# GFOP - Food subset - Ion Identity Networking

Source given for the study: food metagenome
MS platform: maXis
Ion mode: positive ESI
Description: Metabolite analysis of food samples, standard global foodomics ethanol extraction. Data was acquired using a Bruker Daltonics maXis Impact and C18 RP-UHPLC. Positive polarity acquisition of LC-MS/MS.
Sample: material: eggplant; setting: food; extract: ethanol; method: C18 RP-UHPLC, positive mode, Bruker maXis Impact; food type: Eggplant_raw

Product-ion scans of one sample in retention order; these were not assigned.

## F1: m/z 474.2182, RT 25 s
86.097 357
87.101 33
116.035 23
127.041 25
129.101 124
132.101 999
133.061 61
133.104 56
134.044 24
160.074 557
163.040 40
166.072 147
167.076 41
180.088 69
183.148 30
228.169 45
269.056 25
277.148 29

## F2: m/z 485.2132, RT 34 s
112.075 598
113.078 65
116.072 67
120.080 396
121.085 54
140.070 200
149.060 54
158.080 999
159.083 102
166.085 359
167.091 70
169.133 45
197.127 37
266.103 52
284.114 63
302.120 131
344.183 37
468.215 72

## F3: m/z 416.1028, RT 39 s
150.092 50
163.038 999
164.042 133
167.119 63
181.093 51
197.127 44
198.115 53
215.139 48
216.127 43
218.058 87
227.064 52
234.112 85
254.050 41
290.079 68
319.062 50
329.151 177
330.152 65
335.079 107

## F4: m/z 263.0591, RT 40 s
91.005 134
100.011 105
105.003 140
114.008 999
126.007 420
128.022 229
140.004 679
149.008 163
154.020 398
158.996 119
168.017 222
177.005 204
182.034 351
190.986 177
208.995 259
219.018 134
227.008 127
237.029 164

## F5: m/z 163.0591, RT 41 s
71.014 103
77.039 48
89.039 999
90.042 55
95.056 51
99.008 80
103.054 124
105.043 125
107.049 81
117.032 377
120.082 177
127.038 37
135.044 471
136.048 40
145.027 80

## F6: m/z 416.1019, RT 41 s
135.040 32
145.029 79
150.091 59
163.039 999
164.040 110
167.117 55
180.103 27
181.096 37
198.113 49
216.123 39
218.059 50
234.111 94
290.080 35
319.061 23
329.149 137
330.149 47
335.075 46
359.158 31

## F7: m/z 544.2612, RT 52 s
102.055 157
169.133 934
170.135 153
188.070 833
189.073 70
189.124 148
195.078 88
197.127 564
198.129 102
205.095 185
209.091 78
231.096 258
241.081 87
259.089 366
286.175 999
287.176 194
338.134 101
356.146 94

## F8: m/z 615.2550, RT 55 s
144.081 16
146.059 81
159.090 28
169.097 13
171.113 17
187.107 29
188.070 999
189.073 121
205.097 352
206.099 49
240.135 10
369.176 12
473.223 23

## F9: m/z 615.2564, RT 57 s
132.080 12
144.080 19
146.059 69
159.092 23
169.094 12
169.133 12
187.106 27
188.070 999
189.073 125
205.097 288
206.100 40
259.093 11
287.077 13
298.140 11
353.083 15
369.179 11
412.217 10
473.224 20

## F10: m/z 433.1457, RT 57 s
119.082 49
122.028 67
151.076 61
163.039 49
175.040 139
188.070 108
213.066 51
227.076 112
433.147 999

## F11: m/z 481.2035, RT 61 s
137.061 29
163.038 41
188.071 31
230.083 36
259.118 115
260.121 31
277.129 672
278.133 59
284.114 38
287.068 34
302.125 188
303.125 55
306.092 32
319.151 999
320.152 137
436.161 34
464.170 30
481.204 93

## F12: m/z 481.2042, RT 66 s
137.065 38
187.076 47
190.121 74
207.151 76
213.050 38
259.114 92
277.128 698
278.130 175
284.112 72
288.087 125
301.134 44
302.125 241
319.151 999
320.118 52
320.156 261
436.172 62
464.168 54
481.210 194

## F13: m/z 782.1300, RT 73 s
144.080 999
145.084 132
161.107 253
162.110 34
622.029 207
623.035 27

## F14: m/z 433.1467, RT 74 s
119.049 37
137.059 176
144.078 36
147.045 39
151.070 48
153.053 37
161.059 37
170.095 31
175.035 241
227.065 57
236.068 34
244.096 161
251.069 31
252.030 46
267.057 39
401.082 37
418.146 33
433.145 999

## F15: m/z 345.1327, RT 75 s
97.010 163
119.085 242
129.070 83
137.059 999
138.063 68
143.084 139
144.087 69
147.080 434
161.097 90
163.037 88
175.074 77
186.058 172
203.070 65
205.063 71
207.100 190
249.090 74
253.083 117
267.106 65

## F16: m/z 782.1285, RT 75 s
144.080 999
145.084 105
161.106 242
162.109 33
622.029 199
623.032 34

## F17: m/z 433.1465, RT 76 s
131.048 47
137.061 74
138.059 36
147.044 89
149.057 37
151.074 70
153.063 29
161.057 37
175.036 215
227.070 80
235.029 28
236.066 37
244.096 301
245.101 53
261.092 30
262.099 35
386.072 34
433.146 999

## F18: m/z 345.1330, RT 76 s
97.012 87
119.084 99
121.065 117
131.049 111
131.083 91
133.098 97
137.059 999
143.084 168
147.080 384
161.059 78
161.096 88
165.056 85
175.075 99
186.059 184
189.087 124
193.066 78
207.102 121
253.083 106

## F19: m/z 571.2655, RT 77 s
143.076 11
144.080 999
145.084 128
161.106 105
162.109 16

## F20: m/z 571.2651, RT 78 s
144.080 999
145.084 123
161.107 111

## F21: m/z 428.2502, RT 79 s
119.048 143
137.058 999
138.064 139
143.081 187
147.045 325
149.059 229
153.053 113
161.059 253
162.067 81
177.053 79
179.070 108
203.067 297
214.156 74
215.139 473
221.079 109
233.082 72
285.112 87
343.114 149

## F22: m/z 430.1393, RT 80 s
115.087 85
119.049 93
137.059 999
138.062 109
147.044 288
149.060 214
153.055 128
161.060 300
162.066 218
175.036 196
175.074 81
187.107 115
191.070 86
203.069 309
215.139 283
221.080 118
285.116 120
343.115 105

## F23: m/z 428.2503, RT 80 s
119.050 97
137.059 999
138.061 126
144.080 105
147.043 323
149.060 189
150.067 113
151.076 112
153.054 226
161.060 334
162.069 94
177.054 79
179.068 165
203.069 216
215.139 216
221.079 135
297.110 88
343.114 199

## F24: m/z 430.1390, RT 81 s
119.049 100
131.050 74
137.059 999
147.044 335
149.058 143
150.068 110
153.055 159
161.059 304
162.064 119
175.036 167
175.074 102
179.071 117
203.069 312
215.139 105
221.082 155
265.086 84
285.110 134
343.116 112

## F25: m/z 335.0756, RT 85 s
146.060 191
155.041 272
167.042 61
176.047 103
188.048 62
205.049 162
209.052 95
218.056 999
227.060 136
248.023 80
254.050 175
265.049 77
266.032 193
273.055 94
277.051 63
291.064 221
301.049 193
319.058 258

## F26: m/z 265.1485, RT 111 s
117.032 196
145.028 788
146.030 107
147.031 29
149.057 237
150.062 41
177.054 999
178.056 47

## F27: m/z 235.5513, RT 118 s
89.039 53
107.051 56
117.034 199
124.989 174
135.043 434
143.001 116
145.027 321
152.987 50
161.011 170
163.038 999
164.041 129
169.017 74
170.996 90
187.029 66
203.024 121
213.006 86
231.017 108

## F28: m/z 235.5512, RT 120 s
89.040 90
117.035 217
124.991 129
135.045 352
142.999 104
145.027 233
151.005 57
152.987 54
161.011 213
163.039 999
164.042 123
167.002 75
170.996 57
185.013 75
203.023 139
207.020 75
213.007 58
231.019 153

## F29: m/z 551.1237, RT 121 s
135.044 47
145.029 48
163.039 999
164.041 82
195.087 65
231.015 41
249.028 43
255.018 23
273.028 85
341.056 29
374.075 30
393.048 45
405.071 55
411.061 137
423.081 24
429.070 180
430.072 45
447.082 26

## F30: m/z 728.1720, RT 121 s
163.038 821
164.042 84
165.043 12
185.020 12
215.052 20
355.102 168
356.107 29
359.073 19
374.076 66
377.084 999
378.087 131
379.088 11
411.060 17
429.069 27
551.122 19
551.624 16
567.104 15
585.112 41

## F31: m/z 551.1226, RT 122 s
135.042 66
145.028 50
163.038 999
164.042 109
195.086 62
231.018 45
249.026 47
255.016 26
273.028 60
374.076 41
387.056 26
393.047 47
405.069 64
411.059 143
412.063 25
429.071 167
430.076 40
447.080 27

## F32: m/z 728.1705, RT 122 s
163.038 793
164.042 88
215.051 17
355.102 177
356.106 28
359.073 19
374.075 72
377.084 999
378.088 121
379.092 13
411.061 18
429.070 22
551.124 22
551.625 14
567.103 15
585.112 45
586.116 10

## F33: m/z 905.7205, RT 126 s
163.038 999
164.042 122
374.075 854
375.076 81
383.081 67
411.062 48
429.072 42
551.122 554
551.624 322
552.129 114
552.628 47
567.099 51
585.112 192
586.118 64
603.124 36
747.145 269
748.147 81
749.150 33

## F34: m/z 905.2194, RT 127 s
163.038 999
164.041 119
374.075 927
375.078 95
383.082 51
405.073 39
411.057 46
429.071 62
551.123 633
551.624 348
552.127 107
552.628 34
567.102 46
585.114 184
586.119 62
747.146 289
748.145 99
749.150 32

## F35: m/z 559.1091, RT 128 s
145.027 101
163.039 999
164.041 149
330.983 59
377.082 70
378.988 65
391.010 76
409.021 272
410.023 67
427.034 48

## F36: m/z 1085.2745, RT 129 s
163.038 162
164.041 16
374.076 193
375.081 18
377.084 999
378.087 167
379.089 30
551.122 265
551.626 132
552.125 62
552.628 16
585.112 25
747.145 50
748.149 17

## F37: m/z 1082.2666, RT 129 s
163.039 173
164.041 16
374.076 214
375.079 29
377.084 999
378.088 136
379.090 22
551.123 318
551.625 154
552.126 70
552.628 19
553.122 11
585.109 26
747.145 55
748.149 19

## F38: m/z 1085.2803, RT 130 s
163.038 157
164.042 12
374.075 195
375.079 12
377.084 999
378.088 167
379.087 31
383.079 10
551.123 253
551.626 145
552.126 50
552.625 17
585.113 26
747.146 48
748.149 17

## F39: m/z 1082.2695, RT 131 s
163.038 175
164.042 18
374.076 220
375.077 25
377.084 999
378.087 143
379.088 23
383.082 10
551.123 307
551.625 162
552.126 69
552.627 11
585.113 25
747.146 61
748.143 15

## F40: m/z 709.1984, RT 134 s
163.038 999
164.042 102
193.049 165
194.054 16
295.061 12
323.054 59
324.057 16
355.101 82
622.025 15

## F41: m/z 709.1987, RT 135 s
163.038 999
164.043 103
165.044 14
181.048 12
193.050 162
194.053 25
323.056 35
337.093 10
355.102 68
356.105 21

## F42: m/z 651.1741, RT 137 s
137.059 67
163.039 999
164.041 69
298.087 120
327.122 75
374.163 48
431.100 90
433.111 92
434.128 62
449.108 53
451.127 168
452.136 48
545.135 56
575.146 62
593.151 49

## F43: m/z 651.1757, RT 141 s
137.060 159
163.038 999
164.041 93
193.050 60
274.064 65
298.090 68
337.103 82
374.161 57
377.086 53
401.092 62
411.065 79
419.097 92
429.077 81
449.114 75
451.127 182
467.120 56
546.130 54
575.142 87

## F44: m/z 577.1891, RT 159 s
137.060 58
415.135 126
577.189 999

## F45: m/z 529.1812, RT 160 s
182.059 45
184.074 53
228.063 71
264.100 33
276.102 35
280.096 43
292.096 999
293.098 224
294.108 54
302.077 48
320.091 291
321.094 69
337.116 32
338.103 384
339.104 65
512.150 98
513.164 37
529.178 88

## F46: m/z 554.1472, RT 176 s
127.039 55
145.029 148
145.050 88
163.037 56
177.054 944
178.058 107
219.017 122
237.026 199
279.038 124
287.042 112
329.060 64
353.057 60
395.067 185
413.076 999
414.079 210
415.080 60
431.087 68
455.082 72

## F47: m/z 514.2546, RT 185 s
155.117 238
172.144 204
187.038 99
244.096 77
251.068 191
269.081 375
279.065 111
295.061 166
297.075 327
298.076 65
352.118 81
354.132 255
355.136 84
450.204 85
451.187 155
468.213 999
469.215 350
470.220 86

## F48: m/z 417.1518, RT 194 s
137.059 255
138.064 48
147.043 117
151.075 32
163.074 75
175.075 64
179.069 87
196.055 32
209.080 70
217.061 32
341.066 34
370.068 34
373.095 112
374.098 37
391.106 61
403.108 117
404.108 38
417.152 999

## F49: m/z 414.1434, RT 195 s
131.049 155
137.059 999
138.062 89
145.064 75
147.043 479
151.074 106
163.075 422
175.075 499
176.079 71
179.070 393
189.092 162
205.085 91
209.080 286
217.085 74
235.096 400
311.126 73
373.096 147
403.107 117

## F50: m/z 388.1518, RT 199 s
84.045 25
112.112 24
117.033 41
130.050 53
135.044 143
145.028 113
145.060 148
146.164 32
155.118 27
163.038 999
164.042 101
194.026 26
195.010 92
211.071 32
220.096 88
252.068 79
308.196 48
340.168 51

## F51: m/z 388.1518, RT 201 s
84.045 56
117.032 63
130.050 78
135.044 185
145.028 136
145.061 104
146.165 44
155.118 33
163.038 999
164.042 107
195.010 90
211.068 43
219.009 91
220.097 151
252.068 86
308.196 74
338.151 33
340.170 76

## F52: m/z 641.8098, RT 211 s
102.055 117
163.037 137
169.132 655
173.091 255
197.128 464
201.086 644
259.093 108
268.165 204
286.175 419
312.119 105
330.130 479
397.207 250
401.164 303
449.115 144
472.204 220
526.249 514
527.254 106
640.277 999

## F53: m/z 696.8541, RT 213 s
137.059 743
143.080 357
148.061 662
169.097 226
169.133 999
177.053 226
197.127 685
219.097 884
268.166 828
298.138 386
339.204 249
369.179 427
397.207 686
410.240 343
415.219 882
468.249 254
610.318 335
694.344 230

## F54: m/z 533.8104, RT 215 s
137.059 447
145.027 177
163.039 300
175.038 225
177.057 446
197.126 155
201.054 999
201.123 270
202.057 236
229.116 407
265.085 166
277.085 134
293.075 144
305.082 162
307.098 182
325.105 376
337.107 311
355.118 367

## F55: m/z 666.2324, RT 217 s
119.049 225
137.059 345
147.044 183
151.075 525
161.060 150
162.022 329
175.074 135
179.048 698
179.069 433
193.031 314
205.086 205
233.058 268
308.090 999
309.108 192
311.126 126
339.098 88
341.138 200
622.028 425

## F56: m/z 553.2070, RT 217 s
137.059 999
138.063 173
151.074 212
161.059 754
163.039 217
177.054 520
191.070 198
203.071 304
209.081 546
220.095 258
221.077 172
265.084 375
285.112 529
297.111 544
298.112 189
315.123 181
369.135 260
551.255 183

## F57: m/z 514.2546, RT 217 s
86.098 101
137.060 172
155.118 526
163.038 999
172.140 193
177.055 113
220.095 306
234.112 258
235.107 113
243.170 272
252.063 96
295.056 105
306.180 598
318.183 212
440.215 123
468.213 859
469.216 380
514.256 273

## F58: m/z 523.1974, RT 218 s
137.059 999
138.063 149
151.076 184
161.059 215
163.040 205
163.073 215
175.077 127
177.054 470
177.090 122
179.070 241
191.068 199
203.068 171
219.101 156
265.086 279
267.096 146
285.110 467
297.113 312
299.126 172

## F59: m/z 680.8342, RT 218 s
137.060 313
143.115 201
147.043 180
161.060 190
162.022 315
162.066 180
171.112 196
179.048 853
219.064 318
219.101 245
227.101 274
233.058 295
245.112 999
308.091 891
323.091 188
343.119 169
355.118 155
453.196 231

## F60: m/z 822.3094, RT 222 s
145.059 22
163.037 30
220.097 99
221.099 16
291.171 24
295.059 82
296.062 19
308.199 85
309.198 23
323.054 288
324.058 47
572.177 49
660.281 70
661.285 26
804.295 45
819.281 33
820.293 209
822.310 999

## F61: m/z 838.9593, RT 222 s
169.133 417
187.144 246
197.128 475
215.137 248
249.108 865
268.164 268
298.175 224
445.229 999
446.232 232
482.296 168
509.781 177
558.308 147
613.320 150
731.893 434
732.391 314
732.895 254
751.397 236
838.959 195

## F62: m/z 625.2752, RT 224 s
137.060 12
331.953 14
351.959 12
393.970 25
413.975 17
415.972 16
455.988 24
475.993 30
477.990 45
540.006 112
541.007 20
558.015 40
622.029 999
623.032 256

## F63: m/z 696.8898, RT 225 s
137.059 230
141.102 213
157.136 234
169.097 289
185.128 103
187.107 999
188.111 125
219.101 279
227.104 156
298.140 127
321.109 90
456.287 109
460.133 101
520.781 365
521.286 230
527.279 101
604.827 274
605.332 270

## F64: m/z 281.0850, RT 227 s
98.975 180
110.976 86
115.022 82
122.035 99
124.028 132
129.071 87
137.059 999
138.063 119
143.001 74
146.997 90
157.064 76
174.066 102
175.073 78
193.016 99
211.027 175
219.080 99
237.027 105
253.037 102

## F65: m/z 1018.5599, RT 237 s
129.054 62
133.049 30
147.065 97
225.074 32
243.084 36
255.210 106
256.214 24
273.221 29
279.106 31
293.122 24
309.118 21
859.434 131
860.437 60
1000.549 999
1001.549 591
1002.550 213
1003.553 53
1018.559 807

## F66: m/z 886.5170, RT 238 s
85.029 15
129.054 50
147.065 56
149.096 12
161.132 12
255.210 71
256.213 14
727.391 113
728.394 48
729.397 12
839.480 18
866.491 54
867.494 27
868.507 999
869.509 532
870.510 152
871.511 31
886.517 406

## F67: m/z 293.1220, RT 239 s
83.048 49
85.028 131
111.043 128
119.049 162
127.043 46
128.107 220
129.051 84
136.064 44
139.042 53
147.043 999
148.046 90
149.058 50
153.055 163
157.050 45
159.062 54
163.041 44
171.062 67
201.075 52

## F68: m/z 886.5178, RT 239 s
129.054 21
147.065 26
255.210 29
727.391 36
728.393 13
866.490 12
868.507 999
869.510 510
870.512 140
871.513 30
882.487 38
883.488 56
884.496 34
886.517 157

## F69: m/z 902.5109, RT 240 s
884.502 999
885.505 486
886.508 152
887.509 34
902.510 32

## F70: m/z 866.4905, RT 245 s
137.060 9
163.037 5
177.052 11
219.099 7
864.301 6
864.479 11
866.491 999

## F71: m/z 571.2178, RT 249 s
137.059 999
138.063 76
151.075 89
161.059 136
163.074 77
179.070 121
203.070 133
209.080 485
253.083 90
265.085 258
267.102 95
284.104 108
285.111 566
286.116 124
297.112 514
298.116 117
369.132 82
493.184 126

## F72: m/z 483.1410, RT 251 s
133.028 154
137.059 182
145.028 450
149.058 102
161.058 103
163.037 110
175.039 114
177.054 999
178.057 111
217.058 138
293.091 360
295.096 177
325.103 289
389.087 109
401.087 181
402.090 105
419.102 103
431.102 161

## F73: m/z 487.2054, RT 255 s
133.027 111
137.064 73
149.058 66
163.038 153
175.038 113
177.053 321
205.050 180
206.056 286
207.064 188
237.077 84
238.082 195
279.066 64
293.077 78
311.096 74
325.105 159
339.088 149
367.080 999
368.083 266

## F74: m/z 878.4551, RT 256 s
876.440 10
878.455 999
